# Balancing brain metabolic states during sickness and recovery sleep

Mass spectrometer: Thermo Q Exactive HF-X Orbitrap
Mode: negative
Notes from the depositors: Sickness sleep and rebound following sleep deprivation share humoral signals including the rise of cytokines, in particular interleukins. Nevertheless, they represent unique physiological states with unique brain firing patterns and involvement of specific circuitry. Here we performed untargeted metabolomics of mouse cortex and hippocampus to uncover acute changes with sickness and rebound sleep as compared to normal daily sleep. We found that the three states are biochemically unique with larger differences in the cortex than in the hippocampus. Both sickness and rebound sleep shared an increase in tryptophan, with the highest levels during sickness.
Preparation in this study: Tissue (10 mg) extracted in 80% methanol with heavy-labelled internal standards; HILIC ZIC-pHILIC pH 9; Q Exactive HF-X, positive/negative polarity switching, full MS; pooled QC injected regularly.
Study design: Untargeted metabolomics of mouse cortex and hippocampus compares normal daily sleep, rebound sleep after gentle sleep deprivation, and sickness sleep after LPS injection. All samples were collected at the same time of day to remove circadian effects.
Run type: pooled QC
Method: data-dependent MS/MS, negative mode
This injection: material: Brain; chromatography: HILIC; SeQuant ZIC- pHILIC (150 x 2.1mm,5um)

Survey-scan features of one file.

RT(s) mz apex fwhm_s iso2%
468 195.051 9.9e5 3 -
468 99.009 8.4e5 28 -
468 142.998 6.8e5 32 -
468 147.030 5.3e6 14 -
468 93.034 4.0e6 8 -
468 156.946 8.1e5 9 -
469 117.929 2.8e6 5 -
469 78.959 5.1e5 9 -
473 115.076 5.4e6 36 -
473 195.051 1.6e6 10 -
473 143.915 7.6e5 29 -
473 172.958 5.6e5 15 -
475 93.034 4.2e6 24 -
475 143.108 3.5e6 15 -
475 117.929 2.9e6 27 -
475 157.037 8.4e5 9 -
475 217.854 4.8e5 26 -
475 294.831 1.7e6 23 -
475 84.009 1.6e6 17 -
475 99.009 8.5e5 9 -
475 161.913 5.3e5 62 -
478 71.014 5.4e5 9 -
479 181.072 4.0e6 9 -
479 111.009 2.4e6 5 -
479 216.854 2.1e6 25 -
480 85.029 1.2e6 10 -
480 173.093 9.5e5 8 -
480 94.990 4.7e5 32 -
481 87.045 3.7e6 30 -
481 308.955 1.4e6 29 -
481 71.014 5.9e5 5 -
483 91.022 5.1e6 15 -
483 95.980 9.2e5 3 -
485 111.009 2.4e6 6 -
486 87.009 4.6e6 11 -
486 290.945 2.7e6 28 -
486 408.024 1.7e6 10 -
486 95.980 9.7e5 8 -
486 145.014 9.5e5 42 -
486 99.009 8.9e5 9 -
487 290.088 1.0e6 9 -
487 165.040 2.5e6 32 -
487 76.970 7.8e5 9 -
487 500.126 6.2e5 10 -
488 228.944 2.5e6 28 -
488 190.036 9.4e5 33 -
489 87.009 4.9e6 3 -
489 401.057 7.6e5 39 -
490 85.029 1.2e6 8 -
491 78.959 5.1e5 11 -
492 99.926 5.0e5 75 -
493 254.015 3.8e6 9 -
493 105.989 1.3e6 114 -
493 383.047 8.6e5 56 -
493 180.900 5.9e5 13 -
493 91.022 5.1e6 6 -
493 173.009 8.9e5 34 -
494 111.009 2.8e6 8 -
494 84.009 1.5e6 14 -
494 145.014 1.0e6 17 -
495 121.029 4.2e6 5 -
495 87.045 3.5e6 3 -
496 112.988 1.0e6 37 -
496 102.020 5.2e5 41 -
497 175.043 7.5e5 3 -
498 93.034 3.8e6 3 -
499 143.108 3.4e6 10 -
499 111.009 2.6e6 7 -
499 256.939 1.8e6 17 -
499 172.901 6.9e5 14 -
499 174.899 5.9e5 14 -
499 105.970 5.0e5 35 -
500 124.007 4.3e6 3 -
500 115.004 3.8e6 5 -
500 174.957 3.7e6 8 -
500 175.019 1.4e6 8 -
500 85.029 1.3e6 12 -
500 175.018 8.2e5 8 -
500 117.019 7.2e5 145 -
500 78.959 5.2e5 15 -
500 138.020 4.1e6 4 -
500 209.030 2.8e6 51 -
500 135.030 2.4e6 12 -
500 373.039 1.1e6 6 -
500 99.009 1.1e6 20 -
500 365.036 8.2e5 10 -
500 348.933 5.6e5 7 -
500 350.931 5.2e5 7 -
501 385.062 5.6e6 11 3
501 101.061 4.8e6 3 -
501 156.946 1.3e6 33 -
501 175.030 1.1e6 7 -
502 174.352 9.0e5 3 -
502 112.988 8.2e5 5 -
502 253.002 7.8e5 8 -
502 189.004 4.8e5 17 -
503 115.004 4.6e6 5 -
503 238.020 2.0e6 15 -
503 123.061 1.6e6 9 -
503 335.095 1.6e6 7 -
503 375.037 1.3e6 9 -
503 393.048 8.9e5 10 -
503 71.014 8.1e5 8 -
503 350.049 7.7e5 8 -
503 322.021 4.9e5 6 -
504 118.051 5.2e6 7 -
504 101.061 4.8e6 3 -
504 93.034 4.2e6 8 -
504 358.046 1.5e6 7 47
505 300.039 5.9e6 11 -
505 138.019 4.6e6 7 -
505 143.108 3.9e6 18 -
505 87.045 3.4e6 15 -
505 174.957 3.3e6 7 -
505 175.029 2.8e6 10 -
505 271.004 1.6e6 6 -
505 175.028 1.5e6 9 -
505 113.024 9.3e5 29 -
505 126.011 8.5e5 3 -
505 299.053 7.7e5 7 -
505 157.123 4.4e6 5 -
505 79.957 3.2e6 3 -
505 89.024 1.8e6 97 -
506 175.044 1.4e6 8 -
506 175.701 5.8e5 8 -
507 91.022 5.0e6 6 -
508 115.076 5.5e6 8 -
508 126.011 3.1e6 3 -
508 301.043 5.5e5 11 -
508 254.698 5.0e5 7 -
509 274.950 6.0e6 19 -
509 101.061 4.7e6 7 -
509 138.019 4.2e6 11 -
509 124.018 4.1e6 6 -
509 749.081 9.2e5 12 -
509 275.950 6.4e5 17 -
509 123.981 5.3e5 3 -
509 129.092 2.8e6 20 -
509 78.959 1.1e6 3 -
510 197.022 5.1e6 4 -
510 121.029 4.8e6 19 -
510 93.034 3.9e6 4 -
511 81.953 1.0e6 11 -
512 124.002 1.9e6 4 -
512 84.009 1.6e6 24 -
512 123.994 1.5e6 4 -
512 124.015 1.5e6 3 -
512 124.032 1.3e6 11 -
512 76.970 1.0e6 40 -
512 106.981 8.5e5 11 -
512 874.097 7.1e5 9 35
513 499.051 4.1e6 10 17
513 111.947 2.9e6 11 -
513 123.999 1.9e6 4 -
513 624.066 1.4e6 12 -
513 123.982 1.3e6 6 -
513 124.012 1.0e6 12 -
513 161.913 5.4e5 12 -
513 125.004 3.2e6 11 -
513 125.001 1.1e6 5 -
513 143.915 8.0e5 7 -
513 250.021 7.5e5 9 -
514 101.061 4.8e6 6 -
514 374.037 5.3e5 7 -
514 756.155 5.3e5 10 -
514 167.011 5.2e5 10 -
515 226.048 3.9e6 9 -
515 87.045 3.5e6 5 -
515 228.944 6.3e5 12 -
515 80.965 5.1e5 14 -
516 91.022 5.0e6 9 -
516 157.123 4.6e6 8 -
516 93.034 4.1e6 6 -
516 124.410 2.9e6 5 -
516 123.606 2.8e6 5 -
516 223.932 1.7e6 18 -
516 506.125 1.5e6 8 -
516 124.000 1.2e6 9 -
516 631.140 7.2e5 7 -
517 130.062 3.3e6 2 -
517 96.970 1.5e6 34 -
517 152.996 1.4e6 9 -
517 125.001 1.3e6 3 -
517 124.013 1.1e6 11 -
517 181.027 1.1e6 9 -
517 123.983 1.0e6 6 -
517 242.080 9.5e5 10 -
517 78.959 2.7e6 10 -
517 254.034 5.3e5 15 -
518 304.071 9.3e5 12 -
518 130.050 9.1e5 8 -
518 179.056 6.4e5 25 -
518 125.013 6.3e5 3 -
519 194.906 6.7e5 11 -
519 123.983 5.2e5 6 -
520 121.029 4.3e6 7 -
520 242.052 9.6e5 7 -
521 131.065 4.9e6 3 -
521 101.061 4.9e6 4 -
521 87.045 3.5e6 4 -
521 387.165 3.1e6 5 -
521 511.161 5.2e5 3 -
521 471.070 4.2e6 5 4
521 112.051 3.6e6 3 -
521 195.051 1.7e6 8 -
521 78.959 1.5e6 5 -
521 386.146 5.8e5 5 -
522 87.009 4.0e6 5 -
522 129.092 2.7e6 10 -
522 89.024 1.7e6 19 -
522 202.072 8.4e5 9 -
523 157.123 4.2e6 6 -
523 310.125 1.4e6 8 -
523 89.037 9.4e5 3 -
523 125.018 8.7e5 9 -
524 130.059 1.6e6 7 -
524 119.976 1.3e6 23 -
524 346.001 1.1e6 9 -
524 92.047 9.0e5 9 -
524 88.281 5.9e5 8 -
524 130.073 5.2e5 3 -
524 283.113 5.0e5 9 -
525 91.022 5.5e6 18 -
525 346.043 2.4e6 10 -
525 96.020 1.2e6 8 -
525 341.150 5.5e5 10 -
525 101.061 4.7e6 4 -
525 131.059 2.3e6 9 -
525 392.201 2.3e6 6 -
525 89.037 1.2e6 5 -
525 654.340 5.8e5 6 -
525 242.052 5.0e5 3 -
526 347.053 4.6e6 9 -
526 86.515 2.5e6 10 -
526 86.516 2.0e6 10 -
526 608.195 1.2e6 7 -
526 331.555 7.7e5 9 -
527 130.074 1.7e6 3 -
527 477.125 1.4e6 8 -
527 130.050 1.3e6 5 -
527 347.937 6.9e5 7 -
527 344.189 6.6e5 7 -
527 87.800 5.5e5 8 -
528 147.030 4.8e6 7 -
528 88.034 2.1e6 6 -
528 88.042 1.9e6 5 -
528 346.068 1.9e6 10 -
528 346.065 1.5e6 10 -
528 88.042 1.3e6 4 -
528 346.005 1.3e6 9 -
528 130.064 1.2e6 9 -
528 88.043 6.8e5 7 -
528 253.130 5.3e5 10 -
529 693.119 3.1e6 9 5
529 346.104 9.4e5 3 -
529 664.118 8.5e5 8 -
530 131.065 5.4e6 4 -
530 88.034 1.2e6 3 -
530 88.047 1.0e6 5 -
530 78.959 5.5e6 9 -
530 101.061 5.0e6 8 -
530 121.029 4.3e6 8 -
530 138.019 4.0e6 7 -
530 154.062 1.9e6 6 -
530 163.073 1.7e6 4 -
530 153.036 5.5e5 3 -
530 458.048 4.9e5 6 -
531 143.108 3.7e6 16 -
531 87.045 3.7e6 19 -
531 445.981 7.9e5 11 -
532 115.076 5.4e6 25 -
533 112.051 3.5e6 9 -
533 653.140 2.9e6 6 -
533 154.062 1.7e6 3 -
534 124.007 3.7e6 11 -
534 431.091 9.3e5 13 -
534 306.029 5.0e5 8 -
534 157.123 4.4e6 8 -
534 210.910 1.2e6 6 -
534 143.046 8.2e5 4 -
535 121.029 4.4e6 10 -
535 153.532 2.0e6 5 -
535 306.034 1.8e6 6 -
535 102.056 1.0e6 5 -
535 418.069 6.4e5 7 -
535 143.916 5.7e5 11 -
535 135.541 5.6e5 7 -
536 115.076 5.7e6 11 -
536 93.034 4.5e6 22 -
536 406.002 4.4e6 8 6
536 80.975 2.2e6 6 -
536 325.990 1.7e6 8 -
536 254.078 1.7e6 9 -
536 129.541 9.2e5 8 -
536 160.007 8.6e5 8 -
536 177.034 6.6e5 10 -
536 260.089 4.6e5 9 -
537 161.045 5.6e6 6 -
537 613.161 3.2e6 8 8
537 307.074 3.0e6 9 -
537 191.020 2.7e6 9 -
537 288.066 2.2e6 9 5
537 145.076 1.9e6 5 -
537 180.900 1.8e6 7 -
537 146.059 1.4e6 3 -
537 228.099 1.3e6 9 -
537 145.048 1.3e6 4 -
537 143.046 1.1e6 5 -
537 210.088 1.0e6 10 -
537 99.045 5.4e5 11 -
537 197.057 5.4e5 6 -
537 153.033 5.2e5 6 -
537 808.172 4.6e5 7 -
538 80.975 3.2e6 6 -
538 188.056 2.9e6 3 -
538 76.521 2.9e6 7 -
538 163.073 1.6e6 14 -
538 304.524 1.2e6 5 -
538 969.187 1.1e6 5 -
538 218.067 7.5e5 8 -
538 388.058 6.8e5 6 -
538 76.520 3.0e6 9 -
538 174.956 2.9e6 10 -
538 306.068 2.4e6 9 -
538 307.641 1.2e6 5 -
539 121.041 9.7e5 13 -
539 200.997 9.5e5 7 -
539 244.987 9.0e5 7 -
539 132.923 6.8e5 9 -
540 116.928 5.6e6 4 -
540 101.061 5.2e6 10 -
540 138.020 4.5e6 16 -
540 101.072 1.4e6 9 -
540 144.555 1.3e6 5 -
540 145.572 1.3e6 7 -
540 291.131 9.5e5 5 -
540 182.987 8.8e5 7 -
540 125.036 8.1e5 8 -
541 157.123 4.7e6 13 -
541 146.058 2.6e6 4 -
541 107.025 5.0e5 7 -
542 115.921 2.5e6 14 -
542 328.058 1.2e6 15 -
542 145.051 6.0e5 6 -
543 91.022 5.5e6 12 -
543 129.038 3.1e6 5 -
543 131.046 2.6e6 9 -
543 146.561 2.1e6 5 -
543 487.178 1.5e6 7 -
543 145.067 9.5e5 7 -
543 287.982 5.7e5 6 -
543 174.899 4.7e5 29 -
544 146.013 1.0e6 7 -
544 146.052 8.7e5 12 -
545 146.043 6.0e6 7 -
545 115.076 5.2e6 6 -
545 87.045 3.5e6 3 -
545 146.051 3.3e6 5 -
545 145.533 2.1e6 5 -
545 146.039 1.5e6 8 -
545 146.077 1.1e6 6 -
545 144.067 6.9e5 8 -
545 128.047 5.5e5 8 -
545 147.043 3.2e6 10 -
545 246.971 9.7e5 10 -
545 102.064 6.9e5 8 -
545 102.058 6.2e5 6 -
546 174.957 4.6e6 10 -
546 315.081 2.2e6 8 -
546 215.960 1.7e6 10 -
546 263.009 1.4e6 7 -
546 231.062 1.3e6 7 -
546 365.135 9.6e5 9 -
546 131.001 7.7e5 8 -
546 168.028 7.6e5 10 -
546 99.926 6.5e5 13 -
546 227.961 6.2e5 8 -
546 243.976 5.9e5 9 -
546 321.087 4.7e5 19 -
547 183.971 4.0e6 10 -
547 129.092 2.9e6 37 -
547 201.981 2.3e6 10 -
547 293.099 2.1e6 7 -
547 357.134 5.8e5 9 -
547 147.034 5.4e5 9 -
547 172.901 5.2e5 10 -
548 146.059 5.9e6 9 -
548 175.025 2.0e6 8 -
548 349.018 6.9e5 7 -
548 128.023 6.1e5 7 -
548 235.170 5.7e5 29 -
549 101.061 4.9e6 6 -
549 261.073 9.2e5 9 -
549 98.025 7.8e5 47 -
549 254.698 7.2e5 8 -
549 184.971 5.1e5 9 -
549 91.022 5.6e6 14 -
549 146.561 2.2e6 4 -
549 194.906 1.3e6 14 -
549 147.052 7.2e5 7 -
